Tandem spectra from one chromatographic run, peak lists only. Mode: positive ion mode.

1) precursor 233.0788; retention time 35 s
84.959 = 34 / 107.952 = 35 / 125.984 = 24 / 128.985 = 22 / 143.993 = 15 /
159.970 = 16 / 163.030 = 41 / 211.010 = 24 / 214.049 = 18 / 233.081 = 100

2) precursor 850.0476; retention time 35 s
227.923 = 9 / 228.911 = 9 / 245.938 = 6 / 246.919 = 6 / 299.930 = 6 /
317.940 = 6 / 319.933 = 6 / 675.978 = 11 / 807.999 = 100 / 809.001 = 14

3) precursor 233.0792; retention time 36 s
84.960 = 100 / 120.987 = 17 / 125.981 = 22 / 128.986 = 20 / 143.997 = 17 /
183.019 = 24 / 207.060 = 13 / 211.016 = 13 / 218.047 = 13 / 233.083 = 78

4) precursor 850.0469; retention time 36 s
167.940 = 4 / 236.966 = 5 / 245.938 = 12 / 246.921 = 6 / 248.918 = 8 /
523.964 = 5 / 655.988 = 7 / 675.972 = 8 / 808.002 = 100 / 809.007 = 20

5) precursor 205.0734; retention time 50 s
84.959 = 100 / 86.990 = 8 / 112.953 = 6 / 125.984 = 8 / 145.123 = 6 /
163.029 = 21 / 179.025 = 9 / 181.023 = 6 / 181.037 = 6 / 186.922 = 8

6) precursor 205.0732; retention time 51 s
84.960 = 100 / 93.071 = 7 / 110.010 = 7 / 118.940 = 8 / 137.037 = 10 /
140.012 = 8 / 163.030 = 17 / 165.012 = 7 / 169.047 = 8 / 173.131 = 10

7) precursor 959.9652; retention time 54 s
229.922 = 22 / 250.912 = 10 / 275.952 = 9 / 455.803 = 11 / 566.963 = 8 /
690.405 = 12 / 752.834 = 9 / 771.031 = 9 / 922.024 = 14 / 957.990 = 100

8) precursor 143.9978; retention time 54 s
83.023 = 10 / 84.959 = 100 / 85.961 = 9 / 86.058 = 9 / 125.979 = 7 /
126.007 = 10 / 126.035 = 8 / 143.996 = 11

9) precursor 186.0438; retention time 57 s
84.959 = 100 / 105.035 = 10 / 117.012 = 13 / 123.078 = 10 / 128.987 = 13 /
140.075 = 11 / 141.960 = 10 / 155.068 = 11 / 158.078 = 10 / 165.012 = 10

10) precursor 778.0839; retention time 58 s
214.962 = 16 / 223.058 = 17 / 225.927 = 18 / 230.925 = 16 / 313.940 = 17 /
437.424 = 16 / 449.947 = 24 / 561.966 = 24 / 693.989 = 100 / 736.030 = 23

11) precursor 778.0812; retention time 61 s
245.934 = 22 / 292.988 = 13 / 297.939 = 16 / 327.984 = 14 / 412.901 = 18 /
474.433 = 13 / 509.444 = 15 / 561.966 = 14 / 693.996 = 100 / 736.032 = 25

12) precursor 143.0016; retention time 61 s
83.086 = 12 / 84.959 = 100 / 91.024 = 8 / 97.960 = 9 / 99.045 = 6 /
102.973 = 7 / 115.021 = 9 / 126.057 = 7 / 127.037 = 6 / 133.033 = 7

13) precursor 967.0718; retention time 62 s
95.954 = 10 / 181.963 = 11 / 232.194 = 17 / 299.922 = 12 / 321.940 = 13 /
349.981 = 10 / 636.941 = 10 / 726.308 = 11 / 767.868 = 10 / 922.013 = 100

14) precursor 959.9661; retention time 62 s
80.948 = 14 / 166.954 = 12 / 250.913 = 19 / 300.068 = 15 / 394.363 = 13 /
825.966 = 13 / 825.996 = 14 / 831.165 = 12 / 922.008 = 18 / 957.987 = 100

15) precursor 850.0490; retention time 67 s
175.987 = 14 / 212.919 = 7 / 245.937 = 11 / 246.920 = 10 / 297.935 = 6 /
675.983 = 16 / 807.998 = 100 / 809.004 = 22 / 810.003 = 5 / 850.060 = 11

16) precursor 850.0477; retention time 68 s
227.926 = 18 / 243.937 = 8 / 245.938 = 16 / 246.921 = 11 / 299.926 = 12 /
563.966 = 15 / 675.986 = 13 / 808.000 = 100 / 809.003 = 22 / 850.035 = 12

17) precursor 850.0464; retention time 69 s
212.913 = 6 / 227.925 = 5 / 245.939 = 6 / 583.995 = 3 / 675.984 = 11 /
676.959 = 3 / 693.985 = 4 / 808.000 = 100 / 809.014 = 16 / 850.058 = 10

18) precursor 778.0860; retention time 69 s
152.997 = 34 / 215.966 = 16 / 236.960 = 23 / 243.942 = 29 / 449.963 = 34 /
469.962 = 29 / 541.957 = 16 / 561.969 = 21 / 693.987 = 100 / 694.988 = 24

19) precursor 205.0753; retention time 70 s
84.959 = 100 / 98.974 = 9 / 99.006 = 15 / 106.035 = 8 / 145.019 = 13 /
157.044 = 9 / 163.024 = 13 / 176.980 = 12 / 181.039 = 11 / 188.989 = 8

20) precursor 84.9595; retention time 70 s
84.043 = 5 / 84.959 = 100 / 85.026 = 10 / 85.048 = 13

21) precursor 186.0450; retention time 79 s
84.959 = 100 / 87.045 = 13 / 100.990 = 20 / 125.058 = 11 / 125.985 = 26 /
143.990 = 9 / 144.960 = 22 / 147.025 = 8 / 153.060 = 12 / 170.962 = 11

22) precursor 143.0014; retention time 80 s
81.031 = 7 / 83.023 = 4 / 84.960 = 100 / 88.952 = 5 / 98.956 = 7 /
98.998 = 6 / 102.084 = 4 / 125.956 = 6 / 125.987 = 10 / 127.076 = 7

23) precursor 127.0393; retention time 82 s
79.054 = 10 / 84.959 = 48 / 85.962 = 9 / 89.934 = 11 / 99.005 = 8 /
99.065 = 11 / 109.028 = 49 / 110.059 = 16 / 111.043 = 10 / 127.041 = 100

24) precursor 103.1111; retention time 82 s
75.041 = 9 / 75.063 = 15 / 84.959 = 100

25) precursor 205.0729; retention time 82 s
84.960 = 100 / 99.012 = 7 / 102.973 = 18 / 144.991 = 10 / 161.013 = 9 /
168.039 = 7 / 172.985 = 9 / 176.027 = 11 / 178.992 = 11 / 182.042 = 10

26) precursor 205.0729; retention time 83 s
83.048 = 24 / 84.960 = 100 / 99.006 = 22 / 125.983 = 15 / 142.948 = 10 /
145.015 = 15 / 163.030 = 10 / 175.019 = 10 / 181.038 = 47 / 199.050 = 10

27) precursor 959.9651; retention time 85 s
245.936 = 17 / 355.916 = 14 / 408.142 = 18 / 447.919 = 21 / 601.949 = 17 /
601.970 = 18 / 752.389 = 16 / 805.973 = 16 / 922.009 = 27 / 958.002 = 100

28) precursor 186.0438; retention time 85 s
84.961 = 100 / 85.027 = 14 / 86.002 = 11 / 130.995 = 14 / 140.000 = 13 /
143.081 = 18 / 149.094 = 12 / 151.076 = 12 / 162.005 = 15 / 166.982 = 16

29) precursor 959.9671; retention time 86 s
188.951 = 16 / 225.046 = 18 / 229.921 = 23 / 247.924 = 23 / 277.911 = 12 /
321.937 = 14 / 417.437 = 12 / 586.854 = 15 / 922.004 = 15 / 957.984 = 100

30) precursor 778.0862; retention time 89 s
262.884 = 15 / 275.929 = 16 / 296.051 = 16 / 389.928 = 17 / 429.958 = 18 /
449.940 = 15 / 561.958 = 18 / 693.996 = 100 / 694.048 = 31 / 736.033 = 52

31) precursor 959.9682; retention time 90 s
210.923 = 15 / 229.921 = 39 / 299.934 = 19 / 309.036 = 23 / 320.920 = 16 /
353.411 = 16 / 457.807 = 18 / 807.896 = 18 / 825.964 = 27 / 957.989 = 100

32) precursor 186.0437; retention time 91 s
84.959 = 100 / 102.971 = 13 / 106.962 = 10 / 110.068 = 14 / 125.982 = 10 /
142.113 = 11 / 144.966 = 18 / 145.033 = 10 / 154.070 = 10 / 165.027 = 11

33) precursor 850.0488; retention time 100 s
175.986 = 8 / 182.971 = 7 / 225.930 = 7 / 227.924 = 6 / 248.916 = 10 /
675.976 = 15 / 765.970 = 7 / 807.997 = 100 / 809.001 = 15 / 850.053 = 9

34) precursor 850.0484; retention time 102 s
227.922 = 7 / 228.906 = 9 / 243.939 = 5 / 245.936 = 12 / 471.954 = 5 /
543.974 = 5 / 675.983 = 19 / 808.005 = 100 / 809.012 = 14 / 850.050 = 9

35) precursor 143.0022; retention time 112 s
80.994 = 12 / 83.020 = 25 / 84.959 = 100 / 97.064 = 14 / 97.101 = 12 /
98.095 = 6 / 99.079 = 6 / 102.090 = 7 / 102.968 = 7 / 132.011 = 8

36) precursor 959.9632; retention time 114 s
132.985 = 15 / 247.928 = 12 / 339.953 = 17 / 357.916 = 12 / 413.918 = 12 /
455.832 = 13 / 518.976 = 13 / 712.869 = 16 / 825.982 = 14 / 957.985 = 100

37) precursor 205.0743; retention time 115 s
84.959 = 100 / 99.004 = 11 / 125.988 = 6 / 126.054 = 5 / 136.954 = 10 /
143.002 = 5 / 145.018 = 11 / 163.029 = 8 / 169.088 = 8 / 181.038 = 14

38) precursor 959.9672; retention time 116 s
229.926 = 16 / 284.813 = 19 / 310.770 = 12 / 321.927 = 16 / 656.765 = 17 /
714.811 = 16 / 825.977 = 16 / 922.008 = 13 / 957.911 = 19 / 957.991 = 100

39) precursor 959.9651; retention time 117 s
174.938 = 14 / 229.922 = 16 / 268.921 = 14 / 329.977 = 14 / 343.962 = 17 /
596.027 = 14 / 825.982 = 17 / 826.695 = 13 / 954.842 = 14 / 957.981 = 100

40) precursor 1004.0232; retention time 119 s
86.097 = 11 / 160.994 = 11 / 175.039 = 16 / 312.931 = 15 / 672.850 = 11 /
677.971 = 17 / 922.027 = 20 / 923.123 = 11 / 943.992 = 100 / 945.012 = 13

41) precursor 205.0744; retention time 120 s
84.959 = 100 / 103.973 = 9 / 118.942 = 11 / 124.073 = 9 / 132.993 = 9 /
136.989 = 9 / 145.017 = 22 / 163.030 = 15 / 164.030 = 16 / 181.038 = 20

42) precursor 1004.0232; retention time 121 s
80.947 = 6 / 84.083 = 10 / 86.095 = 10 / 88.113 = 6 / 341.945 = 7 /
385.798 = 7 / 433.926 = 8 / 475.282 = 6 / 943.997 = 100 / 944.984 = 15

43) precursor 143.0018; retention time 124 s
83.021 = 14 / 84.959 = 100 / 98.093 = 5 / 104.031 = 6 / 113.970 = 9 /
120.980 = 8 / 124.958 = 6 / 126.055 = 6 / 127.082 = 10 / 131.003 = 6

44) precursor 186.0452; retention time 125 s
84.961 = 100 / 88.954 = 10 / 97.965 = 10 / 109.070 = 14 / 125.984 = 10 /
139.078 = 12 / 143.963 = 9 / 143.999 = 21 / 153.054 = 10 / 159.974 = 13

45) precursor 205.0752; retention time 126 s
84.959 = 100 / 99.003 = 11 / 100.992 = 11 / 119.084 = 14 / 145.016 = 29 /
150.970 = 10 / 160.997 = 13 / 163.028 = 12 / 181.040 = 22 / 181.961 = 11

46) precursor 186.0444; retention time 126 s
84.959 = 100 / 109.067 = 14 / 115.009 = 12 / 125.986 = 16 / 128.110 = 18 /
128.986 = 14 / 143.162 = 12 / 144.003 = 18 / 149.014 = 11 / 181.042 = 11

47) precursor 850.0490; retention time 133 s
225.931 = 8 / 227.924 = 7 / 228.911 = 7 / 299.933 = 8 / 319.929 = 5 /
655.973 = 11 / 675.977 = 12 / 807.999 = 100 / 809.007 = 16 / 850.042 = 6

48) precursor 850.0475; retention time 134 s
153.987 = 6 / 227.930 = 6 / 228.910 = 9 / 245.933 = 10 / 246.924 = 6 /
248.923 = 9 / 675.977 = 19 / 808.002 = 100 / 809.029 = 10 / 850.047 = 15

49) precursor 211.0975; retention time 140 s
99.006 = 14 / 105.031 = 100 / 106.038 = 14 / 142.081 = 14 / 149.061 = 86 /
162.009 = 19 / 170.971 = 14 / 183.153 = 18 / 193.006 = 14 / 209.063 = 15

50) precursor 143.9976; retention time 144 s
75.945 = 11 / 84.958 = 100 / 89.932 = 11 / 100.964 = 11 / 102.958 = 11 /
110.030 = 15 / 119.016 = 13 / 126.092 = 11 / 132.034 = 12 / 138.996 = 13

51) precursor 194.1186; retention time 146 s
113.985 = 9 / 123.043 = 8 / 124.041 = 8 / 127.112 = 9 / 132.006 = 13 /
135.045 = 29 / 139.056 = 5 / 146.998 = 8 / 167.017 = 10 / 194.121 = 100

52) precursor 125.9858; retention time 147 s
81.069 = 19 / 84.959 = 100 / 85.967 = 9 / 92.024 = 12 / 97.029 = 24 /
100.990 = 16 / 102.969 = 17 / 109.026 = 15 / 110.974 = 12 / 115.048 = 12

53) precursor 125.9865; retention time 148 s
83.046 = 14 / 84.046 = 11 / 84.959 = 100 / 85.017 = 12 / 102.971 = 7 /
105.013 = 12 / 109.026 = 10 / 109.066 = 14 / 112.019 = 13 / 120.982 = 9

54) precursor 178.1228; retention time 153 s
84.960 = 7 / 91.051 = 9 / 105.033 = 7 / 110.091 = 8 / 119.048 = 21 /
130.998 = 20 / 149.012 = 10 / 155.970 = 9 / 175.026 = 9 / 178.121 = 100

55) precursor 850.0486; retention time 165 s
236.964 = 6 / 245.939 = 10 / 299.926 = 5 / 411.936 = 6 / 543.961 = 7 /
563.973 = 6 / 675.975 = 12 / 808.005 = 100 / 809.006 = 21 / 850.043 = 12

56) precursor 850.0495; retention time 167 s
175.987 = 5 / 228.908 = 5 / 236.964 = 8 / 246.919 = 10 / 543.966 = 8 /
563.966 = 6 / 675.990 = 14 / 808.001 = 100 / 809.002 = 21 / 850.048 = 8

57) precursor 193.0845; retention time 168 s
83.050 = 6 / 98.971 = 8 / 99.004 = 17 / 99.046 = 12 / 115.078 = 8 /
133.084 = 9 / 134.067 = 9 / 135.045 = 34 / 175.114 = 12 / 193.084 = 100

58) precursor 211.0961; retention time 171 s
84.079 = 21 / 87.098 = 15 / 105.035 = 67 / 114.952 = 15 / 120.063 = 16 /
123.991 = 17 / 149.058 = 100 / 150.062 = 41 / 159.047 = 20 / 211.093 = 56

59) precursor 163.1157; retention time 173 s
75.026 = 20 / 77.010 = 10 / 105.033 = 100 / 127.092 = 35 / 140.059 = 16 /
145.034 = 10 / 145.104 = 45 / 149.061 = 11 / 152.060 = 11 / 163.117 = 78

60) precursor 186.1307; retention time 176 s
84.960 = 18 / 97.064 = 14 / 109.064 = 14 / 125.095 = 34 / 127.093 = 41 /
145.104 = 13 / 153.093 = 37 / 163.116 = 100 / 169.085 = 19 / 171.104 = 16

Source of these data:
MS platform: maXis
Run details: run type: blank
Dataset: CMI - UVA Fecal Metabolomics 10.11.2018
Tags: CMI, GNPS, Fecal, Metabolomics
Repository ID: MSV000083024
